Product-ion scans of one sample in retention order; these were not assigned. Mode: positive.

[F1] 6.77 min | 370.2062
      m/z (Th)  Abundance [%]
        81.068           23.1
        84.046           13.0
        95.086           18.9
        97.102           14.3
       107.046           12.6
       109.103           15.6
       122.029           41.6
       133.104           19.3
       136.936           14.3
       159.114           14.3
       175.113           13.4
       175.138           16.0
       187.151           17.2
       189.164           40.3
       189.217           14.3
       197.139           17.7
       209.138           14.3
       238.154           17.2
       245.157           14.3
       249.183           43.3
       255.059           16.0
       257.947           14.3
       263.039           13.4
       281.707           13.9
       290.126           18.1
       294.241           15.6
       297.199           13.4
       306.235           14.7
       309.074           13.9
       310.182           22.3
       324.192           13.9
       350.015           15.1
       352.323           15.6
       353.233           18.9
       355.261           14.7
       370.206          100.0

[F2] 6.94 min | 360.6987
      m/z (Th)  Abundance [%]
        84.044           17.6
        85.028           14.7
        91.056           16.9
        93.072           10.7
       112.076            8.5
       119.085            8.5
       121.103           11.0
       121.159            8.8
       123.117            8.1
       130.051           24.8
       144.052           10.0
       144.102           19.8
       150.144           10.7
       163.015            8.8
       173.024            8.5
       173.127           11.3
       185.051            9.4
       197.099            8.5
       205.104           10.0
       226.146            9.7
       235.172            9.7
       251.073            9.7
       254.164           10.7
       256.145           10.0
       261.124           12.5
       296.166            8.8
       296.680           11.0
       308.191            9.7
       310.209            8.8
       313.219            8.5
       341.197            9.7
       343.222            9.1
       352.183            9.4
       353.184           11.0
       359.077           11.0
       360.696          100.0

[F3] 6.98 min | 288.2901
      m/z (Th)  Abundance [%]
        85.097            2.8
        93.070            2.9
       104.109            5.6
       106.086            5.4
       109.101            2.9
       116.072            2.8
       135.123            3.6
       136.935            4.8
       139.921            2.5
       144.103            7.1
       145.103            2.4
       157.126            2.6
       162.946            2.4
       170.157            4.5
       181.026            4.4
       184.075            7.8
       191.060            3.1
       195.167            2.8
       203.185            4.4
       216.133            2.8
       228.977            2.4
       240.105            5.5
       246.162            2.9
       250.103            2.4
       255.166            3.5
       270.286            2.7
       271.128            2.6
       277.017            3.2
       277.156            3.0
       279.142            6.4
       283.013            2.4
       286.706            3.9
       288.291          100.0

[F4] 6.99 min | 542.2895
      m/z (Th)  Abundance [%]
       104.108           17.7
       121.100            8.8
       122.030           11.1
       129.104           21.2
       131.090           10.4
       136.061           11.8
       159.115            8.0
       175.139            8.1
       184.073           30.5
       198.052            8.1
       201.167           10.9
       211.140           11.1
       221.127            8.8
       257.231            7.5
       309.223            9.3
       337.277            9.8
       383.256           21.6
       383.334           30.5
       401.339            8.3
       403.167            7.5
       463.344            7.5
       479.217           11.8
       480.103            7.5
       498.490            9.0
       504.338           16.4
       522.295            7.5
       522.363           57.2
       523.366           26.5
       524.277          100.0
       525.278           30.7
       539.102           26.2
       539.353           24.9
       540.113           48.8
       540.267            8.5
       540.305           10.3
       540.371           63.5

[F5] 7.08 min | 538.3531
      m/z (Th)  Abundance [%]
       104.108           20.9
       109.102            6.0
       122.029            5.7
       123.118            8.0
       135.113            7.4
       159.118            6.3
       184.073           72.4
       191.103            6.0
       213.164            7.4
       217.165            6.9
       253.193           10.1
       255.210           10.5
       257.194            6.9
       258.112            6.0
       269.126           12.7
       269.189            9.2
       361.171            6.3
       363.307            7.2
       378.292            6.2
       381.307            7.6
       382.319            6.0
       383.253            7.6
       441.349            9.3
       450.091            8.0
       502.337           16.3
       503.338           13.0
       517.795            6.2
       518.331           12.4
       520.338           21.1
       521.351           12.6
       522.321            6.3
       524.279           11.5
       526.781            6.4
       535.317           11.2
       536.323           11.7
       538.353          100.0

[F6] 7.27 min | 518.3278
      m/z (Th)  Abundance [%]
       131.084           10.5
       145.107            9.5
       155.008            6.3
       173.094            9.3
       177.164            6.7
       185.134            6.8
       187.116            7.4
       201.130            6.5
       203.156            7.8
       225.165            6.8
       243.221            9.5
       255.088            7.8
       267.171           10.8
       269.193           10.3
       281.164            8.9
       313.213            7.4
       359.260           25.1
       378.156            6.5
       379.301           29.9
       410.264            6.7
       417.324            8.0
       435.060            6.8
       457.231           14.1
       463.288           11.0
       483.293            7.0
       484.280            8.4
       500.277          100.0
       500.320           85.9
       501.279           16.7
       501.321           17.3
       502.292           11.2
       502.326           11.4
       504.360            9.3
       516.267           14.8
       516.315            9.9
       518.330           39.0

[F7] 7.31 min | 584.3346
      m/z (Th)  Abundance [%]
        86.097            5.5
       104.106           18.3
       129.059            4.9
       129.100            4.3
       159.083            3.6
       184.073          100.0
       185.078            9.0
       185.783            3.8
       198.057            4.1
       209.091            5.7
       226.118            3.5
       239.150            3.5
       244.135            3.6
       279.238            4.1
       285.920            5.2
       343.126            3.8
       355.207            5.4
       357.173            4.1
       399.247            7.6
       426.747            3.6
       437.171            3.7
       483.797            3.9
       523.245           21.6
       524.270            5.1
       537.229            3.7
       554.188            4.6
       563.408            4.3
       566.323           40.4
       567.327            6.3
       568.197            4.8
       568.340           11.1
       579.828            3.8
       581.304            4.6
       581.353            4.5
       582.311           14.7
       584.333           28.2

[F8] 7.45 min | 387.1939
      m/z (Th)  Abundance [%]
        88.043            2.8
        95.081            3.6
       122.005            3.1
       123.118            4.8
       130.051            8.1
       137.031            2.6
       147.120            2.6
       161.137            3.9
       164.037            3.2
       175.017           35.4
       175.143            2.8
       181.026            4.4
       184.075            6.6
       191.179            2.6
       205.159            5.0
       223.169            2.6
       227.046            6.6
       227.145            3.3
       229.147            3.2
       231.080            4.5
       275.069            8.1
       279.115            4.2
       282.285            4.1
       324.237            2.9
       331.015            2.8
       331.130          100.0
       331.201            5.2
       332.137           19.0
       349.292            3.1
       359.129            4.9
       367.123            3.6
       385.159            2.7
       385.182            2.9
       385.233            3.1
       385.291            3.4
       387.193           72.5

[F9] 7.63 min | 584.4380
      m/z (Th)  Abundance [%]
        86.099            6.2
       104.102            3.6
       120.090            3.5
       125.003            6.4
       129.102           37.1
       147.113            4.1
       169.097            4.7
       171.095            3.7
       173.022            4.7
       184.073           17.5
       185.077            7.1
       186.123           26.1
       187.144            4.4
       201.166            4.3
       204.092            3.6
       204.137            3.9
       205.033            3.5
       205.137            3.7
       212.214            3.9
       243.219            4.3
       260.192            4.8
       264.266            7.9
       269.230            4.6
       280.000            3.4
       308.242            3.4
       317.214            6.0
       369.194            3.6
       435.334            6.1
       471.352            3.9
       522.245            3.6
       555.382            3.5
       568.342            7.8
       570.356           13.1
       580.829            4.4
       581.281            3.6
       584.432          100.0

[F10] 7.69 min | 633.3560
      m/z (Th)  Abundance [%]
        85.027           11.8
       129.104            6.9
       130.048            6.1
       130.088            4.3
       162.026            4.6
       166.103            5.3
       181.058            4.3
       184.074            9.6
       228.174            3.9
       242.142            5.4
       264.882            5.4
       291.132            6.1
       291.210            4.9
       297.935            3.9
       299.142            6.1
       334.998            4.3
       340.228            4.2
       348.092            4.7
       363.305            5.0
       392.133            4.1
       399.246            4.1
       425.166            5.8
       431.236            5.0
       432.225            5.1
       456.320            6.0
       466.040            4.7
       475.324            3.9
       486.314            4.1
       492.157            4.1
       501.915            4.2
       507.697            4.5
       540.815            4.9
       570.733            4.6
       571.088            5.3
       598.322            4.5
       633.358          100.0

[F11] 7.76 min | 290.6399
      m/z (Th)  Abundance [%]
        79.055           28.2
        97.102           17.6
       110.074           26.7
       125.001           47.3
       136.933           30.5
       143.090           16.8
       151.008           18.3
       153.018           16.8
       162.945           31.3
       168.984           17.6
       172.085           19.1
       177.227           17.6
       180.958           21.4
       181.024           29.8
       183.050           19.8
       184.083           23.7
       184.232           17.6
       189.087           16.8
       195.067           18.3
       197.106           19.1
       201.006           40.5
       204.023           16.8
       204.123           27.5
       206.173           21.4
       210.054           19.1
       212.066           16.8
       214.772           22.9
       221.036           20.6
       225.088           22.1
       240.099          100.0
       241.075           26.0
       269.166           18.3
       270.174           31.3
       271.206           17.6
       273.181           17.6
       278.157           22.9

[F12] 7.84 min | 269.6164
      m/z (Th)  Abundance [%]
       107.087           16.6
       119.019           18.7
       135.083           20.3
       136.931           80.1
       138.936           11.2
       154.943          100.0
       169.053           24.1
       172.952           41.9
       178.056           31.1
       180.955           10.8
       184.983           14.5
       186.996           15.8
       192.959           38.6
       199.041           12.5
       205.058           12.0
       210.971           41.1
       212.972           17.0
       216.064           12.9
       226.254           13.3
       227.057           13.7
       227.086           27.4
       228.980           16.6
       232.082           20.3
       236.090           73.9
       245.095           36.5
       246.104           14.5
       261.092           14.5
       267.798           15.4

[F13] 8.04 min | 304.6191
      m/z (Th)  Abundance [%]
        81.070           15.8
        82.073           16.2
        88.035           50.0
        88.077           11.8
        91.053           14.0
        93.072           25.4
       106.088           21.9
       113.065           21.9
       117.065           16.2
       118.918           46.9
       122.108           16.2
       136.932          100.0
       154.942           47.8
       172.953           14.9
       174.141           11.4
       175.029           12.7
       180.991           13.2
       192.954           43.8
       210.966           41.7
       215.938           11.4
       216.956           13.2
       229.164           14.0
       233.078           15.4
       244.985           18.0
       251.057           14.0
       256.101           16.7
       259.988           21.5
       263.124           11.4
       270.007           16.7
       270.106           14.0
       271.113           11.8
       286.004           13.6
       293.012           14.9

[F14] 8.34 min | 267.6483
      m/z (Th)  Abundance [%]
        86.097            7.4
        87.098            6.7
       104.107            7.6
       112.990           25.5
       113.097            7.8
       118.922           21.7
       121.021            7.4
       124.998           11.0
       155.048            9.6
       162.056            7.4
       162.948           33.5
       166.062           13.9
       178.943            8.3
       181.025           17.9
       184.073           51.7
       210.971            7.2
       211.104            8.5
       222.013            6.0
       225.164            8.7
       226.127            7.4
       240.027            6.5
       240.101          100.0
       241.103           14.8

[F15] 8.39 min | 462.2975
      m/z (Th)  Abundance [%]
        85.028            4.9
        86.033            2.2
        91.055            2.2
        93.070            4.0
        95.084            7.4
       105.069            3.0
       109.100            3.0
       119.088            4.0
       121.101            3.1
       122.102            2.5
       123.116            2.4
       124.017            3.5
       125.003            2.7
       135.116            3.3
       147.117            3.5
       184.074           11.9
       290.284           17.2
       291.282            3.5
       308.298            5.3
       388.254            2.3
       423.156            2.1
       444.284            5.6
       445.292            2.7
       460.342          100.0
       462.299           67.5

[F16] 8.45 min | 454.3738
      m/z (Th)  Abundance [%]
        95.099            2.7
       173.052            2.6
       216.099            2.2
       282.330            5.8
       313.270            2.3
       313.330          100.0
       314.333           12.8
       393.309            5.5
       436.363           26.4
       437.364            3.0
       451.434           10.9
       452.429            2.6
       454.373           70.9

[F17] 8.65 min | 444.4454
      m/z (Th)  Abundance [%]
        85.043           15.2
        86.047            0.6
       103.056            0.8
       144.127            2.6
       145.074            3.9
       265.298            0.5
       367.347            1.9
       385.362            0.5
       442.433            0.8
       444.445          100.0

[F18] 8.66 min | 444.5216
      m/z (Th)  Abundance [%]
        85.058           14.0
        86.062            0.5
       103.074            0.8
       144.151            2.3
       145.100            4.0
       367.413            1.4
       385.429            0.6
       442.505            0.6
       444.522          100.0

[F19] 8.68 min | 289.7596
      m/z (Th)  Abundance [%]
        81.098           15.6
        83.117           11.6
        93.104           21.7
       104.142           36.5
       121.136           14.6
       125.040           14.0
       138.162           12.4
       179.064           10.8
       181.088           22.7
       184.138           45.0
       199.099           10.8
       200.010           16.9
       206.994            9.3
       215.010           12.2
       232.013           11.4
       238.076           19.6
       240.183          100.0
       241.188           21.2
       251.717           10.8
       255.186           10.1
       256.089           24.9
       258.106           15.9
       258.186            9.8
       259.738           10.6
       265.721           10.1
       268.703            9.3
       268.741            9.3
       273.088           21.7
       274.112           10.8
       276.741           13.0
       278.752            9.5
       279.732           59.8
       280.748           12.2
       288.242           20.1
       289.761           25.7

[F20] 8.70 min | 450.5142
      m/z (Th)  Abundance [%]
        81.097            2.7
        82.102            0.8
        85.058           15.6
        86.061            0.8
        95.119            4.3
       107.122            0.6
       109.138            1.5
       119.128            0.7
       121.142            1.3
       123.160            1.9
       135.163            1.1
       137.179            0.9
       144.152            3.2
       145.151            0.6
       149.184            0.6
       157.102            0.7
       279.253            0.6
       293.279            0.6
       391.419            0.8
       448.497           10.7
       450.514          100.0

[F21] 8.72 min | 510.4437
      m/z (Th)  Abundance [%]
       104.125            7.9
       105.132            2.0
       125.021            5.5
       166.092            2.4
       184.106          100.0
       185.109            7.6
       327.346            2.9
       337.332            2.7
       365.373            2.3
       366.372            3.9
       492.427            2.7
       510.445           86.9

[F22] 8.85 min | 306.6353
      m/z (Th)  Abundance [%]
        83.085           21.6
        84.091           20.9
        88.038           24.8
        89.043           19.6
        95.085           35.3
       105.110           21.6
       112.990           35.3
       118.920           30.7
       121.107           20.9
       133.065           19.6
       135.115           20.3
       136.931           74.5
       154.943          100.0
       156.981           22.9
       158.039           20.3
       177.169           41.2
       180.958           21.6
       184.076           32.7
       184.108           22.9
       193.059           33.3
       194.150           21.6
       195.103           30.1
       204.130           22.9
       213.985           23.5
       226.084           29.4
       228.979           55.5
       241.106           20.3
       243.918           28.8
       247.065           21.6
       249.117           34.0
       251.934           19.6
       281.129           20.3
       281.841           22.2

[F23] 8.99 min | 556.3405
      m/z (Th)  Abundance [%]
        81.070            6.2
        91.053           10.7
       131.083            6.5
       143.088            7.3
       149.135            6.5
       159.116           10.5
       173.131            6.4
       179.048            8.0
       184.074           20.0
       198.972           11.3
       216.056            7.1
       216.983            8.9
       229.137            6.5
       245.136            5.6
       254.988            5.8
       294.279            5.6
       308.085            7.5
       363.289            9.5
       388.722            9.5
       415.325           90.0
       416.329           32.7
       447.253            6.4
       449.278            6.0
       471.697            6.9
       473.796            5.8
       487.809            6.4
       491.792            6.5
       495.282            6.0
       497.218           10.0
       497.728            8.5
       537.307            7.5
       538.341           13.8
       544.695            5.8
       554.336           11.5
       554.385            7.1
       556.337          100.0

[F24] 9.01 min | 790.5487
      m/z (Th)  Abundance [%]
       121.097            2.1
       123.116            2.1
       124.998            5.5
       161.130            2.7
       184.073          100.0
       185.074            7.5
       265.245            2.7
       279.262            2.6
       291.119            2.1
       305.299            2.1
       339.288            3.5
       341.305            5.1
       478.158            2.4
       496.357            2.2
       538.726            2.0
       603.535            6.6
       605.550           21.9
       606.560            9.6
       649.517           25.4
       650.513           11.4
       651.525            9.2
       719.354            2.1
       786.463            2.2
       786.601           11.6
       787.405            2.2
       787.521            2.2
       787.600           10.2
       787.666            4.3
       788.552            2.5
       788.609            7.3
       790.547           22.5

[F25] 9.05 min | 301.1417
      m/z (Th)  Abundance [%]
       107.082           11.0
       108.089           10.3
       136.933            9.2
       137.061            8.5
       146.974           12.1
       154.940           22.7
       163.010            7.8
       184.076           10.6
       188.923            7.1
       201.884            8.5
       217.084            7.4
       226.983            8.2
       228.971            6.4
       235.065            6.4
       238.936            9.6
       246.992            8.2
       252.273            8.9
       259.275            7.1
       260.215            7.8
       261.142            7.8
       262.126           19.9
       264.281            7.4
       267.189           15.6
       270.143            8.5
       281.253           12.1
       282.291            8.2
       284.304            7.1
       285.190            9.2
       297.956            7.8
       299.042            7.4
       301.142          100.0

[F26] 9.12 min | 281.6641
      m/z (Th)  Abundance [%]
        86.078           26.9
       109.061           20.0
       113.993           26.1
       118.923           53.9
       119.084           28.7
       125.001           47.8
       127.146           26.1
       135.015           28.7
       136.930           80.0
       154.942           26.1
       167.110           20.0
       170.919           31.3
       172.960           28.7
       180.908           20.0
       184.074           64.3
       185.073           24.3
       186.188           26.9
       206.085           26.1
       212.172           22.6
       218.871           31.3
       221.981           20.9
       222.008           21.7
       228.933           25.2
       231.903           28.7
       240.099          100.0
       244.111           27.8
       258.041           31.3

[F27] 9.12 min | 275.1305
      m/z (Th)  Abundance [%]
       110.102           15.4
       113.134           15.9
       118.921           26.9
       127.018            9.0
       129.104           12.9
       136.933          100.0
       149.139           14.4
       154.933           33.3
       156.971           14.9
       161.132           15.9
       162.949           12.4
       163.111           11.9
       171.134           12.9
       172.954           34.3
       178.170           12.9
       188.922           13.9
       192.102            9.5
       192.957           21.4
       198.044           14.4
       210.039           10.9
       210.974           18.9
       217.193           12.4
       228.976           24.9
       229.990           12.4
       233.082           14.9
       246.923           11.4
       246.992           39.3
       256.103           15.9
       273.096            9.5
       273.242            9.0
       273.266           19.4

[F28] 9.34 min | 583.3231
      m/z (Th)  Abundance [%]
        89.059           18.9
        97.101           13.4
        98.983            6.2
       124.995            7.0
       133.084           16.5
       142.022            7.5
       155.012          100.0
       184.073           31.4
       192.956            6.6
       267.269           19.1
       269.166            6.4
       299.072            6.1
       317.066           10.1
       341.180            6.1
       341.237            6.6
       341.304           89.9
       342.308            7.3
       371.247            6.1
       389.316            9.0
       396.747           12.3
       415.256           59.8
       416.265           11.0
       421.264           24.2
       429.318           11.0
       441.313           30.3
       442.327            6.1
       458.926            6.8
       477.233            9.0
       525.221            6.8
       565.310           35.0
       580.275            6.2
       580.352           10.6
       580.379           11.2
       581.355           11.2
       581.809           10.5
       583.323           80.9

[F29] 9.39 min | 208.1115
      m/z (Th)  Abundance [%]
        77.043            8.8
        82.026            9.2
        95.084            6.7
       100.991            7.2
       105.068           11.2
       107.086            5.4
       112.973            7.4
       113.000            9.7
       118.070            5.4
       119.087            9.9
       121.103            6.5
       125.986           10.3
       129.073           12.8
       131.001           26.5
       132.091            8.1
       133.103            5.4
       134.103            6.5
       146.113            9.7
       149.015           23.8
       149.054            3.8
       162.995            7.4
       167.090            5.8
       171.101           10.8
       187.152            5.4
       193.146            5.4
       199.107           13.3
       208.111          100.0

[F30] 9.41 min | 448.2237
      m/z (Th)  Abundance [%]
        85.029            8.1
       133.100            4.1
       183.042            4.2
       184.075            4.5
       273.134            4.7
       283.175            4.7
       302.132            3.6
       316.147            4.5
       317.119            2.7
       317.155            2.5
       328.107            5.1
       329.114            5.9
       330.123            7.1
       332.140            5.1
       343.135            2.6
       344.140           27.0
       345.149           15.2
       346.154            7.8
       358.150            4.5
       359.161            4.7
       360.170            8.4
       361.171            3.0
       373.179           10.4
       375.186            3.5
       376.169            4.2
       386.144            6.3
       387.153            2.9
       388.202            5.8
       401.184            3.2
       404.162           98.8
       405.165           35.0
       406.173            6.6
       419.183           28.6
       420.185            9.3
       433.199            3.2
       448.225          100.0

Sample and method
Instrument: maXis
Study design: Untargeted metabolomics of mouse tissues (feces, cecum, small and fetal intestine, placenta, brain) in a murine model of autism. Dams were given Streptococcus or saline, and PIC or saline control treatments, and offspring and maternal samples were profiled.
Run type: pooled QC
Title: CalTech murine model autism study
